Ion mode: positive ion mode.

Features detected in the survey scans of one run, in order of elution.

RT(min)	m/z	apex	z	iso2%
2.61	653.304	3.3e3	2	-
2.61	587.059	3.3e3	2	-
2.61	666.196	3.2e3	-	-
2.61	950.287	3.2e3	-	-
2.61	642.194	3.1e3	-	-
2.61	562.172	3.1e3	2	-
2.61	594.562	3.1e3	-	-
2.61	678.783	3.1e3	1	-
2.61	594.189	3.0e3	2	-
2.61	932.869	2.9e3	-	-
2.61	782.239	2.9e3	1	-
2.61	938.884	2.8e3	-	-
2.61	938.688	2.7e3	-	-
2.61	828.089	2.7e3	3	-
2.61	666.056	2.7e3	-	-
2.61	587.436	2.6e3	-	-
2.61	709.795	2.5e3	-	-
2.61	950.089	2.5e3	1	-
2.61	791.738	2.5e3	-	-
2.62	642.482	8.1e3	-	-
2.62	670.923	8.1e3	-	-
2.62	642.627	7.8e3	-	-
2.62	749.391	7.6e3	-	-
2.62	642.337	7.2e3	-	-
2.62	670.781	6.0e3	1	-
2.62	749.224	5.8e3	3	-
2.62	749.727	4.8e3	-	-
2.62	562.422	3.6e3	-	-
2.62	562.547	3.3e3	-	-
2.62	749.055	3.3e3	-	-
2.62	710.078	3.2e3	-	-
2.62	642.909	3.1e3	-	-
2.62	899.267	3.1e3	-	-
2.62	899.066	3.0e3	-	-
2.62	516.289	2.9e3	2	-
2.62	670.636	2.6e3	-	-
2.62	207.148	1.0e4	1	-
2.62	399.523	5.5e3	3	-
2.62	652.810	5.1e3	2	-
2.62	573.817	5.0e3	2	-
2.62	258.133	2.8e3	-	-
2.63	177.138	3.3e3	-	-
2.63	130.017	2.7e3	-	-
2.63	271.920	3.4e3	-	-
2.63	365.840	3.1e3	3	-
2.63	258.130	2.7e3	-	-
2.64	646.629	7.5e3	-	-
2.64	456.648	2.6e3	-	-
2.64	320.125	1.3e4	1	-
2.64	646.772	6.4e3	-	-
2.64	565.928	6.1e3	-	-
2.64	646.485	5.2e3	-	-
2.64	754.229	5.0e3	-	-
2.64	646.916	4.5e3	-	-
2.64	754.062	4.1e3	3	-
2.64	565.802	4.0e3	2	-
2.64	566.176	3.7e3	-	-
2.64	754.564	3.3e3	-	-
2.64	507.768	3.0e3	3	-
2.64	456.846	2.7e3	-	-
2.64	435.516	2.6e3	-	-
2.64	904.876	2.5e3	-	-
2.64	647.056	2.5e3	-	-
2.65	507.935	4.6e3	3	-
2.65	609.319	3.4e3	-	-
2.65	350.112	3.1e3	-	-
2.65	609.520	2.8e3	-	-
2.65	241.999	2.7e3	-	-
2.65	508.505	3.4e3	2	-
2.65	435.661	2.5e3	-	-
2.65	706.369	2.5e3	3	-
2.66	393.208	1.5e4	1	-
2.66	388.253	1.5e4	1	-
2.66	371.228	6.5e3	-	-
2.66	360.211	3.8e3	-	-
2.66	706.534	3.4e3	-	-
2.67	282.903	3.4e3	-	-
2.67	582.312	3.2e3	-	-
2.67	593.909	5.6e3	-	-
2.67	594.109	4.7e3	-	-
2.67	571.099	4.5e3	-	-
2.67	571.297	3.4e3	-	-
2.67	593.709	3.4e3	-	-
2.67	582.109	3.2e3	-	-
2.67	300.198	2.6e3	-	-
2.67	154.003	2.6e3	-	-
2.68	599.388	8.3e3	1	-
2.68	666.842	7.1e3	2	-
2.68	570.897	3.4e3	-	-
2.68	571.495	3.0e3	-	-
2.68	667.091	9.0e3	2	-
2.68	699.355	5.7e3	-	-
2.68	585.141	5.1e3	-	-
2.68	701.967	4.7e3	-	-
2.68	702.167	4.3e3	-	-
2.68	699.103	3.8e3	2	-
2.69	701.765	4.9e3	-	-
2.69	584.974	4.8e3	3	-
2.69	336.191	4.6e3	-	-
2.69	728.213	4.1e3	-	-
2.69	624.324	3.4e3	-	-
2.69	701.562	2.7e3	-	-
2.69	387.153	4.3e3	-	-
2.69	377.144	3.8e3	-	-
2.69	624.472	3.0e3	-	-
2.69	245.186	3.0e3	-	-
2.69	414.739	2.9e3	2	-
2.69	624.187	2.5e3	-	-
2.70	215.125	1.5e4	-	-
2.70	272.186	1.0e4	-	-
2.70	450.501	4.3e3	-	-
2.70	450.251	3.6e3	2	-
2.70	830.601	4.8e3	-	-
2.70	830.002	3.3e3	-	-
2.70	664.946	3.2e3	-	-
2.70	554.290	2.9e3	3	-
2.71	777.632	1.8e4	2	-
2.71	147.091	1.3e4	1	-
2.71	830.398	6.1e3	1	-
2.71	830.198	5.3e3	-	-
2.71	688.541	3.9e3	-	-
2.71	793.184	3.6e3	-	-
2.71	830.796	3.4e3	-	-
2.71	630.098	2.8e3	-	-
2.71	860.168	2.7e3	2	-
2.71	792.984	2.5e3	-	-
2.71	758.772	2.1e4	1	-
2.71	759.174	1.9e4	-	-
2.71	948.462	1.5e4	1	-
2.71	948.211	1.3e4	2	-
2.71	759.374	1.1e4	-	-
2.71	758.572	1.0e4	1	-
2.71	948.963	7.3e3	-	-
2.71	437.863	6.3e3	3	-
2.71	947.965	5.6e3	-	-
2.71	787.372	5.0e3	-	-
2.71	766.562	4.9e3	-	-
2.71	766.360	4.5e3	-	-
2.71	330.204	4.5e3	1	-
2.71	688.341	4.2e3	-	-
2.71	766.762	4.0e3	-	-
2.71	665.141	3.7e3	-	-
2.71	787.119	3.6e3	2	-
2.71	957.949	3.6e3	-	-
2.71	274.968	3.5e3	-	-
2.71	688.138	3.4e3	-	-
2.71	957.701	3.3e3	2	-
2.71	831.169	2.8e3	2	-
2.71	766.967	2.7e3	-	-
2.71	413.239	2.7e3	2	-
2.72	793.380	3.9e3	-	-
2.72	793.581	2.9e3	-	-
2.72	346.197	6.1e3	1	-
2.72	486.584	3.4e3	3	-
2.72	684.358	2.7e3	-	-
2.72	89.507	2.5e3	-	-
2.73	583.700	3.1e3	-	-
2.73	749.375	2.8e3	2	-
2.73	583.899	2.7e3	-	-
2.73	486.753	2.7e3	-	-
2.73	736.165	1.3e4	-	-
2.73	736.364	9.2e3	-	-
2.73	919.950	8.3e3	1	-
2.73	736.565	6.0e3	-	-
2.73	919.451	3.5e3	-	-
2.73	614.938	3.3e3	-	-
2.73	498.257	3.0e3	-	-
2.73	614.733	2.9e3	-	-
2.73	236.999	2.7e3	-	-
2.73	743.754	2.6e3	-	-
2.73	258.133	2.5e3	-	-
2.74	735.964	1.1e4	-	-
2.74	919.702	7.5e3	2	-
2.74	735.764	5.3e3	1	-
2.74	282.907	3.7e3	-	-
2.74	920.453	3.7e3	-	-
2.74	236.073	3.1e3	-	-
2.74	126.989	4.0e3	-	-
2.74	491.932	2.5e3	3	-
2.75	478.490	3.2e3	-	-
2.75	478.238	3.1e3	-	-
2.75	432.282	1.8e4	1	-
2.75	437.234	1.3e4	1	-
2.75	574.324	5.9e3	3	-
2.75	430.996	5.7e3	2	-
2.75	431.247	5.3e3	-	-
2.75	415.254	4.5e3	-	-
2.75	538.532	4.0e3	2	-
2.75	485.267	3.2e3	-	-
2.76	538.784	4.8e3	2	-
2.76	271.920	3.4e3	-	-
2.76	568.913	2.9e3	-	-
2.76	300.199	1.8e4	2	-
2.76	360.215	4.1e3	1	43
2.76	384.871	3.3e3	3	-
2.77	343.130	1.9e4	1	-
2.77	507.935	3.4e3	3	-
2.77	532.865	2.7e3	-	-
2.78	239.966	9.6e3	-	-
2.78	532.667	3.1e3	-	-
